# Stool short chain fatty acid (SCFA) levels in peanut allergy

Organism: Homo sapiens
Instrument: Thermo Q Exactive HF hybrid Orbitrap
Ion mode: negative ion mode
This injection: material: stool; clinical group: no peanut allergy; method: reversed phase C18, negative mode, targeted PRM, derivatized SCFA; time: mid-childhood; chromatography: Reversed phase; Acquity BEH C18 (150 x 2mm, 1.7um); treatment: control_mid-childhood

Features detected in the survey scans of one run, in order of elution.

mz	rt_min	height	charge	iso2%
197.1089	6.91	2.2e4	-	-
153.0522	6.91	1.6e4	-	-
302.9912	6.91	1.5e4	-	-
286.9125	6.91	1.3e4	-	-
222.9834	6.91	1.2e4	-	-
289.1205	6.91	1.1e4	-	-
290.9913	6.91	9.6e3	-	-
387.0103	6.91	7.9e3	-	-
254.9897	6.91	2.7e4	-	-
275.0939	6.91	2.5e4	-	-
422.1849	6.91	1.5e4	-	-
211.0917	6.91	1.4e4	-	-
233.9467	6.91	1.4e4	-	-
349.9953	6.91	1.4e4	-	-
236.7590	6.91	1.2e4	-	-
228.9028	6.91	1.1e4	-	-
184.8952	6.91	1.0e4	-	-
195.0247	6.92	1.4e4	-	-
273.0007	6.92	1.1e4	-	-
325.9015	6.92	1.0e4	-	-
190.9931	6.92	6.7e3	-	-
458.1616	6.92	1.8e4	-	-
281.0057	6.92	1.3e4	-	-
175.0181	6.93	1.4e4	-	-
322.0660	6.93	1.4e4	-	-
477.0967	6.93	1.1e4	-	-
308.9591	6.93	9.5e3	-	-
188.1005	6.93	6.6e3	-	-
420.9834	6.93	1.6e4	-	-
262.8514	6.93	1.2e4	-	-
202.9970	6.93	1.0e4	-	-
305.9717	6.93	9.9e3	-	-
159.9811	6.93	9.8e3	-	-
226.9275	6.93	8.8e3	-	-
176.8167	6.94	2.1e4	-	-
174.9145	6.94	1.1e4	-	-
236.0013	6.94	7.5e3	-	-
288.9369	6.94	7.1e3	-	-
352.9956	6.94	1.5e4	-	-
226.9006	6.94	1.1e4	-	-
332.9380	6.94	9.7e3	-	-
193.0502	6.94	8.7e3	-	-
291.1103	6.94	8.5e3	-	-
164.8968	6.94	7.5e3	-	-
235.8620	6.95	2.5e4	-	-
276.0604	6.95	9.8e3	-	-
234.1581	6.95	9.6e3	-	-
332.9224	6.95	5.6e3	-	-
326.0090	6.95	8.3e3	-	-
185.0814	6.95	7.5e3	-	-
166.9262	6.96	1.3e4	-	-
157.0499	6.96	7.2e3	-	-
333.9385	6.96	6.4e3	-	-
294.9862	6.96	1.0e4	-	-
321.9040	6.96	7.5e3	-	-
195.9242	6.97	7.5e3	-	-
235.8631	6.97	1.8e4	-	-
169.0475	6.97	6.4e3	-	-
250.1451	6.98	1.0e4	-	-
159.1019	6.98	6.5e3	-	-
283.9472	6.98	1.1e4	-	-
252.9941	6.99	8.5e3	-	-
217.0127	6.99	6.4e3	-	-
171.9311	6.99	6.2e3	-	-
206.8400	6.99	6.0e3	-	-
323.0140	6.99	6.9e3	-	-
235.9908	6.99	2.3e4	-	-
352.0711	6.99	1.3e4	-	-
379.0901	6.99	9.6e3	-	-
207.9843	6.99	7.8e3	-	-
337.8893	6.99	5.9e3	-	-
321.9120	6.99	5.9e3	-	-
260.9995	6.99	5.7e3	-	-
384.0820	7.00	1.7e4	-	-
295.8821	7.00	6.0e3	-	-
317.8307	7.00	5.9e3	-	-
153.8678	7.00	1.1e4	-	-
213.0555	7.01	1.7e4	-	-
354.1504	7.01	1.0e4	-	-
209.9211	7.01	6.1e3	-	-
261.8927	7.01	1.4e4	-	-
320.9040	7.01	6.1e3	-	-
351.1315	7.02	1.1e4	-	-
291.8654	7.02	7.5e3	-	-
336.9934	7.02	5.6e3	-	-
307.8909	7.02	8.7e3	-	-
203.8441	7.03	1.4e4	-	-
168.8356	7.03	1.2e4	-	-
177.8649	7.03	6.6e3	-	-
442.1486	7.03	1.0e4	-	-
399.9204	7.03	7.5e3	-	-
226.8976	7.03	5.6e3	-	-
235.8619	7.04	2.3e4	-	-
178.9932	7.04	1.8e4	-	-
174.9975	7.04	9.5e3	-	-
263.8896	7.04	9.4e3	-	-
305.1511	7.04	5.7e3	-	-
295.0767	7.04	5.6e3	-	-
341.0894	7.05	2.4e4	-	-
335.1002	7.05	1.3e4	-	-
330.0503	7.05	9.4e3	-	-
219.8453	7.05	8.3e3	-	-
177.0398	7.05	6.0e3	-	-
357.0694	7.05	6.0e3	-	-
340.0789	7.05	1.2e4	-	-
189.8702	7.06	8.6e3	-	-
305.9181	7.06	7.4e3	-	-
229.9010	7.06	6.4e3	-	-
154.8977	7.06	5.8e3	-	-
314.8743	7.06	5.7e3	-	-
307.8752	7.07	8.5e3	-	-
155.8648	7.07	7.2e3	-	-
170.8326	7.07	1.8e4	-	-
211.8306	7.07	8.7e3	-	-
225.9156	7.07	8.4e3	-	-
242.0138	7.07	5.7e3	-	-
177.8442	7.07	5.5e3	-	-
168.9911	7.08	6.0e3	-	-
307.8564	7.08	7.7e3	-	-
222.8991	7.08	6.1e3	-	-
182.9768	7.08	6.0e3	-	-
168.9803	7.08	5.6e3	-	-
288.0443	7.09	6.5e3	-	-
277.0156	7.10	5.7e3	-	-
241.0388	7.10	2.0e4	-	-
223.0282	7.10	1.3e4	-	-
172.8296	7.11	1.1e4	-	-
379.8214	7.11	5.5e3	-	-
309.8799	7.11	7.5e3	-	-
309.8704	7.11	7.6e3	-	-
162.8383	7.12	1.3e4	-	-
226.8977	7.12	5.9e3	-	-
195.0041	7.12	5.6e3	-	-
288.0300	7.13	8.7e3	-	-
372.9026	7.13	6.7e3	-	-
274.0205	7.13	5.6e3	-	-
305.1510	7.13	8.0e3	-	-
257.1397	7.14	9.5e3	-	-
308.9166	7.14	8.2e3	-	-
260.0046	7.15	1.0e4	-	-
194.9055	7.15	7.1e3	-	-
362.1476	7.15	5.8e3	-	-
410.8130	7.15	5.7e3	-	-
166.9261	7.16	7.7e3	-	-
396.1798	7.16	7.9e3	-	-
365.0083	7.16	5.6e3	-	-
235.0035	7.17	8.7e3	-	-
352.9883	7.17	5.6e3	-	-
202.9970	7.18	6.7e3	-	-
190.9932	7.18	6.5e3	-	-
180.0409	7.19	8.8e3	-	-
295.0413	7.19	5.7e3	-	-
459.0258	7.19	9.3e3	-	-
228.9636	7.19	8.1e3	-	-
274.0205	7.19	5.6e3	-	-
404.0854	7.19	1.3e4	-	-
455.0828	7.19	1.0e4	-	-
170.9866	7.19	9.8e3	-	-
342.0867	7.19	9.7e3	-	-
207.9838	7.19	8.6e3	-	-
399.0484	7.19	6.9e3	-	-
304.9177	7.20	1.3e4	-	-
180.8127	7.20	6.3e3	-	-
235.9900	7.20	2.4e4	-	-
362.8761	7.20	1.2e4	-	-
279.0100	7.21	6.3e3	-	-
190.9468	7.21	6.3e3	-	-
224.8034	7.21	6.0e3	-	-
242.8747	7.21	5.8e3	-	-
295.8820	7.21	6.5e3	-	-
154.9913	7.21	5.6e3	-	-
311.8523	7.22	6.2e3	-	-
343.9064	7.23	8.5e3	-	-
297.0370	7.23	6.6e3	-	-
295.0414	7.23	5.7e3	-	-
372.9028	7.23	5.6e3	-	-
168.9804	7.24	5.9e3	-	-
195.0036	7.24	5.7e3	-	-
274.0206	7.24	5.6e3	-	-
216.9927	7.24	5.5e3	-	-
209.1854	7.26	2.7e4	-	-
296.1446	7.26	5.6e3	-	-
170.9868	7.27	1.1e4	-	-
321.9119	7.27	5.6e3	-	-
293.1260	7.27	2.4e4	-	-
247.9239	7.27	1.2e4	-	-
231.0087	7.27	7.2e3	-	-
365.0081	7.27	5.9e3	-	-
326.9041	7.28	5.6e3	-	-
174.9981	7.29	1.1e4	-	-
314.8743	7.29	6.1e3	-	-
195.0037	7.29	5.5e3	-	-
182.0645	7.29	1.7e4	-	-
170.9866	7.29	1.1e4	-	-
214.1447	7.29	1.1e4	-	-
226.8977	7.29	6.2e3	-	-
166.9261	7.30	9.6e3	-	-
362.9695	7.31	2.1e4	-	-
179.0456	7.31	1.7e4	-	-
304.0523	7.31	1.4e4	-	-
